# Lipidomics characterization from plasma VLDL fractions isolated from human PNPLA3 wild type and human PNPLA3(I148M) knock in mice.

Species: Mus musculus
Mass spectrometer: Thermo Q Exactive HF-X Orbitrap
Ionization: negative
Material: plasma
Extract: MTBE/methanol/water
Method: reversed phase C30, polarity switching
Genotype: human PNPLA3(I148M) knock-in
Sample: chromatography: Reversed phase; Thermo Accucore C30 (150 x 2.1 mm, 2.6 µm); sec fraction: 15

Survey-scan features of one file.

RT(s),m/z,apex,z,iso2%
1266,497.4399,5.6e4,-,-
1267,594.5917,9.2e4,-,-
1267,580.5763,8.0e4,-,-
1268,737.5813,1.1e5,-,-
1268,522.9110,9.2e4,-,-
1268,334.9975,5.3e4,-,-
1269,236.9299,1.3e5,-,-
1269,715.6136,1.1e5,-,-
1269,225.8970,1.1e5,-,-
1269,230.0414,1.0e5,-,-
1269,539.5052,9.6e4,-,-
1269,249.2191,9.3e4,-,-
1269,321.9441,8.6e4,-,-
1269,317.9657,8.3e4,-,-
1269,385.1346,8.3e4,-,-
1269,508.8941,8.0e4,-,-
1269,556.8719,7.6e4,-,-
1270,212.9876,1.4e5,-,-
1270,264.9345,1.2e5,-,-
1270,466.9447,1.1e5,-,-
1270,439.8892,9.7e4,-,-
1270,262.9897,9.4e4,-,-
1270,557.5031,7.7e4,-,-
1270,399.1503,7.5e4,-,-
1270,357.0774,7.0e4,-,-
1270,286.0268,6.9e4,-,-
1270,357.2265,5.7e4,-,-
1271,480.9605,1.4e5,-,-
1271,344.0910,1.2e5,-,-
1271,367.9072,1.1e5,-,-
1271,584.8411,9.7e4,-,-
1271,552.5450,7.5e4,-,-
1271,613.5663,4.8e4,-,-
1272,294.1795,1.3e5,-,-
1272,236.1056,1.2e5,-,-
1272,456.8982,1.1e5,-,-
1272,314.1090,1.1e5,-,-
1272,566.5606,9.8e4,-,-
1272,506.8729,9.7e4,-,-
1272,365.1349,8.4e4,-,-
1272,274.9768,8.2e4,-,-
1272,529.4721,6.8e4,-,-
1272,208.0494,6.7e4,-,-
1272,554.8739,1.7e5,-,-
1272,287.0697,1.4e5,-,-
1272,548.8828,1.1e5,-,-
1272,293.1030,8.8e4,-,-
1272,390.8710,7.7e4,-,-
1272,401.9259,7.2e4,-,-
1273,540.8584,1.8e5,-,-
1273,250.9644,1.8e5,-,-
1273,514.9215,1.4e5,-,-
1273,285.9676,1.1e5,-,-
1273,204.9700,1.1e5,-,-
1273,663.6675,1.0e5,-,-
1273,315.1425,9.7e4,-,-
1273,262.0751,8.4e4,-,-
1273,241.1443,5.6e4,-,-
1274,772.9588,1.9e5,-,-
1274,396.8917,1.6e5,-,-
1274,257.1256,1.0e5,-,-
1274,249.1497,9.9e4,-,-
1274,247.0941,9.6e4,-,-
1274,421.9426,9.2e4,-,-
1274,490.8588,8.0e4,-,-
1274,246.1212,6.6e4,-,-
1274,215.1649,6.5e4,-,-
1274,327.0927,6.2e4,-,-
1274,763.6054,5.8e4,-,-
1275,224.9745,1.9e5,-,-
1275,482.9577,1.7e5,-,-
1275,536.8641,1.7e5,-,-
1275,467.9481,1.4e5,-,-
1275,472.9361,1.2e5,-,-
1275,492.8560,1.1e5,-,-
1275,588.8356,9.7e4,-,-
1275,253.0890,9.2e4,-,-
1275,570.5166,9.1e4,-,-
1275,510.8825,8.9e4,-,-
1275,486.4237,7.3e4,-,-
1275,470.9137,6.8e4,-,-
1275,472.9118,5.2e4,-,-
1276,374.9071,1.5e5,-,-
1276,442.8947,1.2e5,-,-
1276,346.9974,1.1e5,-,-
1276,333.9386,1.1e5,-,-
1276,494.8532,1.0e5,-,-
1276,221.1544,9.6e4,-,-
1276,586.8382,9.4e4,-,-
1276,505.9038,8.9e4,-,-
1276,400.9098,8.7e4,-,-
1276,807.7804,8.4e4,-,-
1276,303.1318,8.3e4,-,-
1276,771.9655,8.1e4,-,-
1276,702.5880,7.9e4,-,-
1276,572.8225,7.8e4,-,-
1276,578.8697,7.6e4,-,-
1276,213.0991,7.0e4,-,-
1276,752.7217,6.8e4,-,-
1276,402.8852,6.8e4,-,-
1276,474.9083,6.4e4,-,-
1277,544.9669,7.1e4,-,-
1277,237.0877,5.5e4,-,-
1278,269.1401,1.0e5,-,-
1278,854.9621,9.1e4,-,-
1278,427.1565,8.7e4,-,-
1278,460.8918,8.5e4,-,-
1278,225.8970,8.5e4,-,-
1278,276.1036,8.0e4,-,-
1278,585.5357,7.6e4,-,-
1278,514.8939,7.5e4,-,-
1278,504.8787,6.9e4,-,-
1278,440.4196,5.9e4,-,-
1278,403.1585,5.6e4,-,-
1279,852.9646,1.4e5,-,-
1279,249.0229,1.3e5,-,-
1279,250.1608,8.7e4,-,-
1280,386.1300,1.0e5,-,-
1280,620.8642,8.1e4,-,-
1280,227.1151,5.3e4,-,-
1280,566.5606,5.0e4,-,-
1280,203.0206,4.9e4,-,-
1281,346.8724,1.1e5,-,-
1281,793.6300,1.1e5,-,-
1281,444.9736,5.5e4,-,-
1282,372.1267,7.6e4,-,-
1284,250.9808,1.1e5,-,-
1284,315.0819,1.0e5,-,-
1284,536.9290,1.0e5,-,-
1284,568.8924,6.9e4,-,-
1284,534.9312,5.5e4,-,-
1285,719.5871,9.7e4,-,-
1285,622.8622,8.0e4,-,-
1286,329.1585,1.0e5,-,-
1286,608.6077,8.0e4,-,-
1286,653.6087,6.7e4,-,-
1287,228.9940,1.0e5,-,-
1287,253.0892,8.0e4,-,-
1287,258.1213,6.8e4,-,-
1288,529.4719,8.0e4,-,-
1288,229.1078,7.9e4,-,-
1288,496.4827,7.8e4,-,-
1289,608.8460,9.3e4,-,-
1289,763.6061,8.9e4,-,-
1289,341.1085,7.5e4,-,-
1289,497.4401,6.4e4,-,-
1290,586.9036,1.1e5,-,-
1290,514.4548,8.3e4,-,-
1290,327.0930,5.9e4,-,-
1291,584.9063,1.0e5,-,-
1291,262.0752,7.8e4,-,-
1291,863.8442,6.9e4,-,-
1292,247.7942,7.6e4,-,-
1292,472.9115,7.4e4,-,-
1292,585.5349,6.0e4,-,-
1293,651.6307,1.5e5,-,-
1293,266.9106,7.4e4,-,-
1293,677.6832,7.3e4,-,-
1293,507.8771,7.2e4,-,-
1294,593.5886,1.7e5,-,-
1294,224.9724,1.7e5,-,-
1294,838.9484,1.5e5,-,-
1294,570.5174,7.4e4,-,-
1295,255.1099,7.7e4,-,-
1295,542.4861,1.3e5,-,-
1295,506.8721,1.1e5,-,-
1295,300.9762,1.1e5,-,-
1295,344.0909,1.0e5,-,-
1295,213.0991,8.8e4,-,-
1295,262.1237,8.7e4,-,-
1295,239.1294,8.2e4,-,-
1296,544.9670,1.1e5,-,-
1296,278.1109,9.2e4,-,-
1296,212.9877,8.2e4,-,-
1296,346.9978,7.0e4,-,-
1296,301.0768,6.6e4,-,-
1297,586.8381,1.1e5,-,-
1297,454.4361,1.0e5,-,-
1297,244.1067,8.9e4,-,-
1297,400.1090,8.9e4,-,-
1297,221.1543,8.1e4,-,-
1297,341.1582,7.3e4,-,-
1298,594.9640,1.3e5,-,-
1298,835.8121,1.1e5,1,-
1298,556.8720,1.1e5,-,-
1298,525.4711,9.2e4,-,-
1298,486.4236,8.7e4,-,-
1298,361.1484,7.8e4,-,-
1298,580.5761,7.8e4,-,-
1298,519.9199,6.7e4,-,-
1298,650.6557,6.2e4,-,-
1299,264.9344,1.1e5,-,-
1299,456.8980,1.1e5,-,-
1299,315.1035,9.0e4,-,-
1299,578.8697,6.9e4,-,-
1299,394.9760,5.9e4,-,-
1300,384.0838,1.2e5,-,-
1300,737.5813,1.1e5,-,-
1300,249.1183,9.9e4,-,-
1300,229.9375,8.4e4,-,-
1300,371.1686,8.4e4,-,-
1300,492.8566,8.2e4,-,-
1300,588.8354,7.9e4,-,-
1300,485.1618,7.0e4,-,-
1300,622.6232,6.5e4,-,-
1301,442.8947,1.3e5,-,-
1301,362.8761,1.3e5,-,-
1301,467.9482,8.8e4,-,-
1301,246.1212,7.9e4,-,-
1301,250.9807,1.1e5,-,-
1301,653.6090,1.0e5,-,-
1301,466.9447,8.7e4,-,-
1301,854.9624,8.2e4,-,-
1301,247.7941,8.2e4,-,-
1302,702.5884,1.0e5,-,-
1302,228.9940,9.0e4,-,-
1302,663.6669,8.4e4,-,-
1302,572.8224,8.1e4,-,-
1302,482.4671,8.0e4,-,-
1302,429.1360,7.6e4,-,-
1302,440.4194,7.1e4,-,-
1302,355.1242,6.5e4,-,-
1303,331.1128,9.4e4,-,-
1303,401.9259,7.7e4,-,-
1303,229.1081,7.6e4,-,-
1304,249.0231,1.0e5,-,-
1304,276.1039,8.7e4,-,-
1304,245.9891,7.9e4,-,-
1304,396.8916,7.8e4,-,-
1304,227.1151,7.3e4,-,-
1304,304.1264,6.1e4,-,-
1305,346.8722,1.1e5,-,-
1305,472.9115,6.8e4,-,-
1305,203.0206,5.9e4,-,-
1306,457.1675,5.6e4,-,-
1307,286.1161,9.4e4,-,-
1307,719.5875,8.4e4,-,-
1307,257.1257,8.3e4,-,-
1307,249.1200,8.0e4,-,-
1307,542.8549,7.4e4,-,-
1307,274.9768,6.9e4,-,-
1308,390.8708,8.8e4,-,-
1308,333.9383,8.7e4,-,-
1308,247.0940,7.9e4,-,-
1308,713.6212,6.6e4,-,-
1308,293.1029,6.3e4,-,-
1309,458.8947,1.2e5,-,-
1310,247.7944,7.7e4,-,-
1310,315.1424,6.1e4,-,-
1311,327.0928,6.3e4,-,-
1313,224.9749,1.6e5,-,-
1313,568.8920,8.0e4,-,-
1313,763.6054,8.0e4,-,-
1313,608.6081,7.9e4,-,-
1313,208.0726,7.7e4,-,-
1313,446.9064,6.6e4,-,-
1314,426.9852,1.1e5,-,-
1314,707.6936,9.1e4,-,-
1315,557.5040,1.1e5,-,-
1315,780.7536,8.2e4,-,-
1315,585.5359,7.7e4,-,-
1315,681.6402,6.9e4,-,-
1316,248.8296,1.1e5,-,-
1316,456.8977,1.0e5,-,-
1316,385.1347,9.0e4,-,-
1316,262.9896,8.4e4,-,-
1317,224.9718,1.7e5,-,-
1317,243.0604,1.1e5,-,-
1317,594.9640,1.1e5,-,-
1317,202.9179,8.8e4,-,-
1317,276.1037,6.8e4,-,-
1318,525.4711,1.1e5,-,-
1318,691.6981,9.2e4,-,-
1318,506.8724,9.0e4,-,-
1318,622.6234,8.6e4,-,-
1318,864.8460,8.5e4,-,-
1318,613.5665,8.4e4,-,-
1318,219.0984,7.8e4,-,-
1319,278.1110,1.1e5,-,-
1319,346.8720,1.1e5,-,-
1319,539.5055,1.0e5,-,-
1319,221.1543,8.0e4,-,-
1319,737.5807,6.5e4,-,-
1320,225.8969,9.3e4,-,-
1320,570.5169,8.1e4,-,-
1321,508.8943,1.0e5,-,-
1321,838.9489,1.0e5,-,-
1321,249.1167,8.8e4,-,-
1321,239.1293,7.4e4,-,-
1321,427.1572,7.3e4,-,-
1322,567.5371,9.8e4,-,-
1322,529.4720,9.4e4,-,-
1322,200.9190,9.4e4,-,-
1322,852.9648,9.3e4,-,-
1322,315.1427,6.2e4,-,-
1323,500.9067,1.3e5,-,-
1323,317.9656,1.1e5,-,-
1324,300.0816,1.2e5,-,-
1324,595.5683,1.0e5,-,-
1324,454.4356,7.9e4,-,-
1324,468.4512,1.1e5,-,-
1324,702.5884,7.8e4,-,-
1324,230.0415,7.3e4,-,-
1325,542.4860,9.2e4,-,-
1325,586.9033,9.1e4,-,-
1326,472.9362,1.3e5,-,-
1326,250.9807,1.2e5,-,-
1326,246.1211,9.3e4,-,-
1326,440.4195,8.7e4,-,-
1326,486.9524,7.6e4,-,-
1326,588.8360,7.2e4,-,-
1326,536.9294,5.7e4,-,-
1327,492.8564,1.0e5,-,-
1327,606.8487,1.0e5,-,-
1327,584.9064,9.0e4,-,-
1327,276.1037,7.8e4,-,-
1328,362.8757,8.8e4,-,-
1329,535.9350,7.6e4,-,-
1330,224.9752,1.7e5,-,-
1330,793.6299,1.4e5,-,-
1330,556.8713,8.1e4,-,-
1330,267.0105,7.7e4,-,-
1331,262.9896,9.3e4,-,-
1331,542.8549,9.0e4,-,-
1331,215.1284,6.5e4,-,-
1331,248.9365,1.4e5,-,-
1331,264.9345,1.1e5,-,-
1331,249.0232,1.1e5,-,-
1331,400.1090,7.7e4,-,-
1333,262.0753,1.2e5,-,-
1333,212.9877,8.2e4,-,-
1334,439.8891,1.1e5,-,-
1334,470.9135,1.0e5,-,-
1334,836.8151,8.2e4,-,-
1335,426.9853,9.7e4,-,-
1335,375.1641,8.7e4,-,-
1335,854.9630,7.8e4,-,-
1336,570.5165,1.1e5,-,-
1336,691.6987,1.1e5,-,-
1336,294.9532,8.4e4,-,-
1336,333.9384,7.5e4,-,-
1336,486.9520,7.2e4,-,-
1337,426.9511,1.0e5,-,-
1337,681.6406,1.0e5,-,-
1337,588.8356,9.3e4,-,-
1337,276.1038,8.7e4,-,-
1337,213.0991,8.2e4,-,-
1337,446.9069,7.4e4,-,-
1338,891.8751,1.2e5,-,-
1338,544.9668,1.1e5,-,-
1338,323.0358,9.7e4,-,-
1338,244.1068,8.5e4,-,-
1338,727.6006,7.8e4,-,-
1338,636.6401,7.3e4,-,-
1338,814.6021,1.9e5,-,-
1338,623.5995,1.3e5,-,-
1338,852.9640,1.2e5,-,-
1338,300.9761,1.1e5,-,-
1338,468.4509,1.0e5,-,-
1338,301.5254,8.9e4,-,-
1338,556.8718,8.0e4,-,-
1339,471.4046,1.5e5,-,-
1339,492.8566,1.4e5,-,-
1339,514.9215,1.2e5,-,-
1339,221.1543,9.8e4,-,-
1339,567.5374,8.5e4,-,-
1339,557.5030,8.4e4,-,-
1340,230.0414,9.5e4,-,-
1340,570.8902,8.8e4,-,-
1340,504.8767,7.2e4,-,-
1340,490.8588,6.8e4,-,-
1340,228.9053,5.9e4,-,-
1341,719.5873,1.2e5,-,-
1341,248.8285,1.0e5,-,-
1341,315.1425,7.2e4,-,-
1342,342.0537,1.0e5,-,-
1342,529.4728,1.0e5,-,-
1342,231.0487,9.0e4,-,-
1342,390.8706,7.9e4,-,-
1342,919.9058,7.8e4,-,-
1343,458.8947,1.0e5,-,-
1343,250.1604,9.9e4,-,-
1343,542.8543,9.0e4,-,-
1343,510.4979,8.8e4,-,-
1343,735.7268,7.5e4,-,-
1344,371.9015,8.3e4,-,-
1344,227.1150,6.3e4,-,-
1344,267.0105,6.2e4,-,-
1345,224.9716,1.7e5,-,-
1345,200.9190,7.8e4,-,-
1345,399.1502,6.9e4,-,-
1346,257.9396,1.3e5,-,-
1346,358.0862,1.1e5,-,-
1346,440.4194,8.5e4,-,-
1346,460.8919,7.7e4,-,-
1347,426.9853,1.1e5,-,-
1347,421.9424,7.5e4,-,-
1347,344.0909,1.2e5,-,-
1348,510.8824,9.7e4,-,-
1349,508.8939,9.7e4,-,-
